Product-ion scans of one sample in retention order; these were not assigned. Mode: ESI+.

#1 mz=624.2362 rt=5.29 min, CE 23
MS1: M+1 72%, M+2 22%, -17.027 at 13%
-----
88.9781:41%
106.9951:45%
184.0735:46%
221.0847:58%
295.1032:100%
306.8828:45%
369.1235:66%
409.0056:51%
622.2731:47%
-----

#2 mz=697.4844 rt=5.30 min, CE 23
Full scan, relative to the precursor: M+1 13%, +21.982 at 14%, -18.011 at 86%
-----
87.0885:13%
97.0318:14%
100.0123:13%
107.8496:13%
184.0735:100%
221.0853:18%
295.1024:27%
369.3252:14%
584.7626:16%
665.4564:72%
-----

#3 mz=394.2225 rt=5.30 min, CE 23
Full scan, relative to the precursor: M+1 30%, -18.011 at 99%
-----
55.9415:63%
76.8832:75%
79.9050:67%
113.9768:86%
113.9832:80%
202.0886:100%
209.1182:86%
284.0450:67%
326.9417:78%
371.0144:76%
-----

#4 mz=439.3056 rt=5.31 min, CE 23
-----
137.9041:42%
189.0855:46%
198.8083:48%
227.8564:50%
246.2285:62%
263.2362:66%
264.2407:61%
280.2628:92%
281.2672:100%
358.3561:48%
-----

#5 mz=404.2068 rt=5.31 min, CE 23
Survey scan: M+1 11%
-----
117.9144:98%
147.8636:100%
151.8459:82%
163.0439:79%
222.7831:79%
346.8968:87%
-----

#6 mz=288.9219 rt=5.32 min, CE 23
-----
90.9769:47%
158.1464:23%
220.9352:100%
256.2637:52%
286.3123:21%
-----

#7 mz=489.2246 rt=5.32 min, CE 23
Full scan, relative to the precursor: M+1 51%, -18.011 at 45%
-----
59.9695:3%
63.9129:2%
136.1677:2%
177.0813:2%
229.0156:3%
315.2978:3%
429.1411:2%
439.8591:3%
489.2250:100%
-----

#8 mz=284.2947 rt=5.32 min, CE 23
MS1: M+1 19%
-----
284.2946:100%
-----

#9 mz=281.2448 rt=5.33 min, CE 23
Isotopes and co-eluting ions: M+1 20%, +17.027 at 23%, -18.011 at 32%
-----
51.9090:9%
59.0663:9%
70.9267:9%
93.9950:9%
265.2527:13%
281.2456:100%
-----

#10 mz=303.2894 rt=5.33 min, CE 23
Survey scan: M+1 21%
-----
59.0800:93%
77.9725:87%
88.9782:100%
89.9638:80%
140.0797:89%
173.9891:90%
230.7941:72%
238.1344:99%
253.0173:98%
260.1614:77%
289.1931:91%
298.1524:94%
-----

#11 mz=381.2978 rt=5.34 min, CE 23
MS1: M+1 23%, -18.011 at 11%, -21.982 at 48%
-----
71.9362:2%
79.9197:2%
112.0117:3%
191.1904:2%
381.2986:100%
-----

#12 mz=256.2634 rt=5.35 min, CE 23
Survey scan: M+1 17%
-----
256.2632:100%
-----

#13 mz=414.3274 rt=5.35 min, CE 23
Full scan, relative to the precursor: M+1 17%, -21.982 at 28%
-----
76.3502:2%
85.6234:2%
87.4600:2%
111.6305:2%
114.3800:2%
128.4709:2%
129.8725:2%
162.4660:2%
268.5916:2%
278.6317:1%
414.3268:100%
-----

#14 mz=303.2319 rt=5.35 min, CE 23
-----
88.9783:3%
90.1116:2%
95.9846:2%
112.9654:2%
196.9115:2%
237.1329:5%
303.2319:100%
-----

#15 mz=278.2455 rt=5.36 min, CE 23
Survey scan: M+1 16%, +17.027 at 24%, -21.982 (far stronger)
-----
50.0759:5%
64.0426:6%
103.9307:6%
181.9406:6%
278.2452:100%
-----

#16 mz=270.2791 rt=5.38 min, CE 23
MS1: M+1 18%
-----
270.2789:100%
-----

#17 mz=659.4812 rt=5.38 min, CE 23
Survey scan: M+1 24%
-----
177.1122:100%
179.1904:33%
199.1256:41%
216.1515:27%
221.1392:94%
243.1504:32%
256.1324:34%
293.7515:27%
496.5865:32%
-----

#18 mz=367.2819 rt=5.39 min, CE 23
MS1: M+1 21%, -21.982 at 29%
-----
110.9228:2%
133.0015:2%
146.0185:2%
156.0426:2%
264.7253:2%
283.0855:2%
299.2197:2%
367.2818:100%
-----

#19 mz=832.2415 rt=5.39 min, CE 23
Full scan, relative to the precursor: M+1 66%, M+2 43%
-----
107.9674:7%
130.1202:7%
133.0862:5%
139.0447:6%
141.9406:5%
184.0735:15%
221.0844:14%
225.0432:8%
239.0954:16%
281.0512:10%
299.0618:39%
300.8647:7%
328.7451:5%
355.0696:100%
415.0367:13%
429.0893:18%
489.0583:10%
503.1082:8%
577.1262:6%
724.4189:5%
759.8337:6%
-----

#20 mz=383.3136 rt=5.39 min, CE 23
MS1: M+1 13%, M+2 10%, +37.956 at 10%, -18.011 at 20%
-----
88.1143:3%
91.1214:3%
94.0820:3%
146.8502:2%
225.8242:3%
383.3119:100%
-----

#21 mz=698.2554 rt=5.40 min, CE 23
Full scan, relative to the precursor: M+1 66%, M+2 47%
-----
102.1278:27%
133.9810:23%
155.8228:26%
170.8692:24%
184.0735:37%
221.0841:59%
225.0434:39%
239.0952:100%
295.1032:93%
299.0613:56%
337.8281:28%
369.1216:75%
431.8331:25%
502.2161:30%
517.6925:27%
531.2234:28%
-----

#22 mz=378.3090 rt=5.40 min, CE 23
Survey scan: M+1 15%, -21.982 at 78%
-----
145.8252:3%
176.0766:3%
378.3091:100%
-----

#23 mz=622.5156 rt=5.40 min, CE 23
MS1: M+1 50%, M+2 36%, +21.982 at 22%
-----
79.8913:4%
92.0635:4%
92.9037:4%
96.0681:3%
156.0764:3%
184.0735:4%
267.9112:3%
370.3889:3%
410.4579:3%
518.5180:4%
586.4926:4%
604.5046:9%
622.5145:100%
-----

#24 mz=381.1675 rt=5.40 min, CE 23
-----
63.8853:2%
85.9968:2%
381.1674:100%
-----

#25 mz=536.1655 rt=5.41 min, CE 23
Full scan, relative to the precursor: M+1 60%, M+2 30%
-----
56.9347:13%
111.9715:14%
134.0370:16%
168.9531:13%
281.0516:25%
299.0620:100%
359.0275:22%
415.0371:38%
417.0678:14%
503.1074:42%
-----

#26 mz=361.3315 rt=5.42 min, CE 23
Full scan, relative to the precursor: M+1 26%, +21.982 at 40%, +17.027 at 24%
-----
79.8843:91%
86.9496:91%
118.8367:87%
123.0984:100%
154.9169:85%
168.8542:93%
232.0586:99%
232.2901:99%
244.2481:93%
-----

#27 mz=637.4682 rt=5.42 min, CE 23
-----
133.0861:100%
177.1123:78%
184.0735:60%
199.1252:45%
221.1386:36%
265.1646:37%
295.9048:28%
419.6932:29%
617.3538:28%
-----

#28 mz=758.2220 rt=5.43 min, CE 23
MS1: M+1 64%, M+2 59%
-----
100.0435:3%
107.9663:3%
127.0013:3%
149.0452:10%
160.9628:3%
167.0558:7%
184.0735:18%
211.9740:3%
221.0840:14%
225.0433:11%
239.0952:22%
281.0509:27%
295.1035:8%
299.0617:100%
341.0182:8%
350.9084:3%
355.0699:45%
359.0286:36%
369.1231:5%
415.0366:42%
429.0889:62%
487.9559:3%
503.1071:55%
504.1115:3%
697.4219:3%
758.2213:7%
-----

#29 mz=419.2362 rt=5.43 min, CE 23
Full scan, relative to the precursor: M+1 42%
-----
73.0861:16%
107.8805:16%
137.0802:18%
143.9984:17%
172.8820:16%
203.0853:100%
255.7936:19%
299.2992:18%
351.2645:19%
363.1723:36%
405.8831:20%
-----

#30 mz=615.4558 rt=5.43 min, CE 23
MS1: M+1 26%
-----
133.0858:100%
137.8457:19%
163.1766:18%
177.1122:51%
201.9936:22%
211.9417:20%
221.1392:61%
265.1647:20%
-----

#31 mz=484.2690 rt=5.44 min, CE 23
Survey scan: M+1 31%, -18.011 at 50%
-----
76.9612:11%
133.0858:13%
230.9467:10%
467.3563:17%
484.2740:100%
-----

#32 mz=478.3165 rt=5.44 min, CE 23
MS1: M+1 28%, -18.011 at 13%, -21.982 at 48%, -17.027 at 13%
-----
73.9583:61%
79.0733:74%
102.8987:69%
148.9421:62%
156.1582:59%
202.0655:100%
379.9157:56%
-----

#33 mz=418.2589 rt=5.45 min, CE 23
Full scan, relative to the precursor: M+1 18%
-----
66.9570:99%
129.8878:76%
202.0962:100%
392.0867:85%
418.2627:85%
-----

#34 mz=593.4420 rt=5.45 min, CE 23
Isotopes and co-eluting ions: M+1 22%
-----
131.9273:23%
133.0860:100%
177.1125:47%
199.1262:21%
221.1390:44%
265.1646:29%
343.3097:23%
353.2390:23%
355.0714:20%
450.2756:24%
499.4550:21%
-----

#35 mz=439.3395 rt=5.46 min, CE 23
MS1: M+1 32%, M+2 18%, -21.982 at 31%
-----
56.0832:2%
118.0890:2%
202.0658:4%
232.1343:2%
309.2751:2%
439.3401:100%
-----

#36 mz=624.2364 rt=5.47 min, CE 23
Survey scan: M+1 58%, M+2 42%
-----
75.9163:55%
107.8691:52%
114.8922:55%
121.0588:56%
295.1028:100%
358.2601:53%
500.9145:63%
538.3813:60%
-----

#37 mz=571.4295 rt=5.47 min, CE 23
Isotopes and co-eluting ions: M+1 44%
-----
133.0862:100%
165.8805:24%
177.1115:43%
199.1260:28%
201.1128:30%
221.1388:69%
324.7174:26%
472.4499:22%
551.5139:32%
-----

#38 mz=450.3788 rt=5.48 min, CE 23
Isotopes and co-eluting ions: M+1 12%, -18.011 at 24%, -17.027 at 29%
-----
146.1197:99%
175.9466:90%
399.9276:95%
440.3789:100%
-----

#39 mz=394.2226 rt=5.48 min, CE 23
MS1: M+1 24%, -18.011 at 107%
-----
63.9903:68%
72.0914:70%
173.0106:75%
192.8035:76%
194.0660:73%
209.1169:100%
-----

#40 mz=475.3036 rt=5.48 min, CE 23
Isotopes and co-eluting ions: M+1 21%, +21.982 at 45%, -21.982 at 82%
-----
114.9001:2%
363.1716:5%
401.2295:3%
419.2355:4%
475.3025:100%
-----

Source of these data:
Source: Homo sapiens
Acquired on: Thermo Orbitrap Exploris 240
Treatment: mock infection
Strain: HFF-hTERT fibroblasts
Time: 72 hours post infection
Material: cultured fibroblast cells
This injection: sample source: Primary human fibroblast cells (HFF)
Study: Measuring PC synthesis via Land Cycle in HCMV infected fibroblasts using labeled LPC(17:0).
